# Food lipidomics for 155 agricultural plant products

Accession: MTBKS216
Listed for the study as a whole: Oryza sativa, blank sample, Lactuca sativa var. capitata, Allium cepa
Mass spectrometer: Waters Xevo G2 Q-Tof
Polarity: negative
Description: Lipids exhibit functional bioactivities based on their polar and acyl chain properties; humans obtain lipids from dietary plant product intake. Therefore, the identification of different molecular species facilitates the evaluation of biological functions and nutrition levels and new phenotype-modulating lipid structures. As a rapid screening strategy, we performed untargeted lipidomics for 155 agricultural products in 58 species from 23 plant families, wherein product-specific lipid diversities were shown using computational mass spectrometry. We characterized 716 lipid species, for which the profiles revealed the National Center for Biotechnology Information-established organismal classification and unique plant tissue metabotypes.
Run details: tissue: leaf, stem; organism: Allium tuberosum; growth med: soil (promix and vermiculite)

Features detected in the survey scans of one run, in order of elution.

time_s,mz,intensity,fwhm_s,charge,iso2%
49,144.881,2.8e2,2,-,-
49,160.843,3.4e2,4,-,-
50,260.932,2.1e2,2,-,-
50,178.977,3.6e2,5,-,-
50,199.806,3.2e2,2,-,-
51,255.823,4.0e2,3,-,-
51,322.714,4.4e2,3,-,-
51,195.810,3.6e2,2,-,-
51,132.866,5.2e2,3,-,-
52,303.940,3.1e2,2,-,-
52,210.952,4.6e2,6,-,-
52,106.040,3.7e2,1,-,-
52,320.717,5.2e2,7,-,-
52,292.198,4.6e2,1,-,-
52,263.885,3.8e2,1,-,-
52,261.893,3.5e2,4,-,-
52,160.839,4.1e2,1,-,-
53,361.157,4.4e2,2,-,-
53,223.839,3.4e2,2,-,-
53,199.804,2.1e2,1,-,-
53,187.859,2.1e2,2,-,-
54,160.841,3.2e2,3,-,-
54,259.815,2.0e2,2,-,-
54,195.812,3.8e2,2,-,-
54,341.048,3.6e2,2,-,-
54,206.976,2.8e2,2,-,-
55,134.865,3.1e2,5,-,-
55,160.845,3.9e2,3,-,-
55,255.825,3.8e2,2,-,-
55,125.873,3.0e2,5,-,-
55,123.056,2.2e2,3,-,-
55,292.197,3.7e2,2,-,-
55,162.839,3.7e2,2,-,-
56,127.868,2.3e2,3,-,-
56,261.897,3.4e2,1,-,-
57,134.987,3.7e2,2,-,-
57,223.841,2.4e2,2,-,-
57,299.865,3.1e2,1,-,-
57,322.717,6.2e2,8,-,-
57,199.801,6.0e2,2,-,-
57,158.974,4.4e2,3,-,-
58,291.198,7.6e2,2,-,-
58,320.719,5.2e2,1,-,-
58,257.817,4.7e2,1,-,-
58,252.998,4.6e2,3,-,-
58,137.008,2.2e2,2,-,-
58,210.950,6.3e2,7,-,-
58,206.973,4.3e2,2,-,-
58,266.151,2.3e2,2,-,-
59,144.877,2.0e2,2,-,-
59,162.841,3.6e2,2,-,-
59,106.040,2.1e2,4,-,-
59,160.839,4.4e2,2,-,-
59,187.861,3.2e2,2,-,-
60,320.715,4.9e2,2,-,-
60,260.930,3.5e2,1,-,-
60,132.866,4.8e2,3,-,-
60,669.451,2.8e2,3,-,-
60,221.841,6.8e2,1,-,-
61,255.822,5.7e2,3,-,-
61,142.879,2.8e2,1,-,-
61,125.875,2.3e2,2,-,-
61,305.935,2.3e2,3,-,-
62,320.714,6.6e2,2,-,-
62,144.923,2.5e2,1,-,-
63,252.996,2.8e2,3,-,-
63,130.039,2.3e2,3,-,-
63,206.974,4.7e2,3,-,-
63,299.003,3.2e2,2,-,-
64,263.890,6.2e2,2,-,-
64,199.806,3.0e2,4,-,-
64,197.807,4.2e2,4,-,-
64,132.869,3.2e2,1,-,-
64,127.872,2.6e2,2,-,-
65,206.969,2.3e2,2,-,-
65,255.825,5.9e2,2,-,-
65,137.007,3.1e2,3,-,-
65,182.835,2.2e2,3,-,-
65,195.810,4.6e2,2,-,-
65,178.979,3.3e2,1,-,-
66,109.038,6.3e2,2,-,-
66,259.816,2.4e2,2,-,-
66,125.875,2.3e2,3,-,-
66,134.864,3.6e2,3,-,-
66,162.837,3.3e2,2,-,-
66,257.819,6.6e2,3,-,-
67,222.844,2.2e2,2,-,-
67,291.197,2.4e2,2,-,-
67,158.975,6.9e2,2,-,-
67,125.871,3.2e2,3,-,-
68,297.867,3.9e2,2,-,-
68,162.842,3.3e2,2,-,-
68,210.949,6.8e2,4,-,-
68,160.838,3.9e2,4,-,-
68,223.835,2.8e2,3,-,-
69,134.863,4.6e2,1,-,-
69,194.079,2.2e2,2,-,-
69,144.882,2.3e2,2,-,-
69,197.808,4.3e2,6,-,-
69,322.714,4.2e2,2,-,-
69,180.841,8.2e2,3,-,-
70,261.891,4.8e2,2,-,-
70,195.809,4.6e2,4,-,-
70,341.047,2.8e2,4,-,-
70,671.477,2.3e2,3,-,-
71,102.949,2.1e2,1,-,-
71,303.937,4.4e2,2,-,-
71,299.865,2.9e2,2,-,-
71,252.997,2.5e2,3,-,-
71,137.008,3.6e2,2,-,-
71,293.212,5.6e2,3,-,-
72,322.709,3.5e2,4,-,-
72,257.814,3.1e2,3,-,-
72,132.867,2.1e2,4,-,-
72,291.192,5.6e2,2,-,-
72,263.890,2.5e2,2,-,-
73,322.717,3.1e2,3,-,-
73,162.835,3.0e2,2,-,-
73,199.803,2.2e2,2,-,-
73,695.458,2.1e2,2,-,-
73,675.367,3.0e2,3,-,-
73,256.951,2.2e2,4,-,-
73,721.368,8.1e2,3,-,-
73,255.818,4.4e2,3,-,-
73,178.975,3.0e2,1,-,-
73,257.818,5.8e2,1,-,-
73,109.041,5.4e2,2,-,-
73,195.814,2.4e2,3,-,-
74,210.951,5.5e2,2,-,-
74,142.879,3.5e2,1,-,-
74,162.839,3.4e2,3,-,-
74,691.445,2.8e2,2,-,-
74,291.197,2.5e2,2,-,-
74,295.041,2.0e2,3,-,-
74,311.164,6.9e2,3,-,-
74,158.972,4.3e2,2,-,-
74,711.345,3.0e2,3,-,-
75,721.359,8.1e2,2,1,-
75,255.824,4.5e2,3,-,-
75,137.005,2.7e2,3,-,-
75,106.037,2.3e2,1,-,-
75,109.038,6.3e2,5,-,-
75,669.448,2.0e2,1,-,-
76,341.047,3.9e2,2,-,-
76,223.840,2.0e2,2,-,-
76,158.977,3.9e2,4,-,-
76,197.808,4.9e2,2,-,-
76,160.839,3.9e2,2,-,-
76,562.315,3.4e2,3,-,-
76,110.035,3.6e2,2,-,-
76,132.868,2.4e2,3,-,-
77,303.936,4.2e2,3,-,-
77,376.267,4.0e2,2,-,-
77,210.949,5.5e2,4,-,-
77,675.361,2.5e2,2,-,-
78,474.264,5.6e2,4,-,-
78,162.835,3.5e2,2,-,-
78,142.880,3.1e2,3,-,-
78,144.915,2.6e2,2,-,-
78,669.457,3.9e2,3,-,-
78,123.056,3.4e2,1,-,-
78,199.805,2.2e2,1,-,-
79,261.892,6.0e2,2,-,-
79,322.714,4.5e2,1,-,-
79,376.269,3.3e2,2,-,-
79,197.807,5.7e2,5,-,-
79,320.712,5.3e2,2,-,-
80,257.815,4.0e2,2,-,-
80,178.979,2.6e2,3,-,-
80,322.708,5.3e2,2,-,-
81,160.842,4.0e2,2,-,-
81,195.809,5.1e2,4,-,-
81,252.998,3.9e2,2,-,-
81,341.047,3.6e2,2,-,-
81,255.824,4.7e2,3,-,-
81,106.040,2.5e2,2,-,-
82,107.022,2.3e2,2,-,-
82,322.715,6.0e2,3,-,-
82,315.826,2.6e2,2,-,-
82,305.939,2.0e2,3,-,-
82,261.893,3.5e2,2,-,-
83,158.976,3.7e2,3,-,-
83,475.271,2.4e2,2,-,-
83,303.942,4.0e2,4,-,-
83,883.521,4.0e2,1,-,-
83,199.802,2.8e2,3,-,-
83,210.947,4.0e2,2,-,-
84,160.840,3.1e2,2,-,-
84,134.867,2.3e2,5,-,-
84,671.468,5.6e2,2,-,-
84,144.878,3.2e2,6,-,-
84,142.883,2.3e2,5,-,-
84,210.951,3.7e2,3,-,-
84,263.890,2.3e2,2,-,-
84,297.868,2.2e2,2,-,-
85,197.806,6.4e2,3,-,-
85,187.945,2.5e2,3,-,-
85,194.081,2.1e2,3,-,-
86,320.715,4.9e2,1,-,-
86,293.182,4.2e2,3,-,-
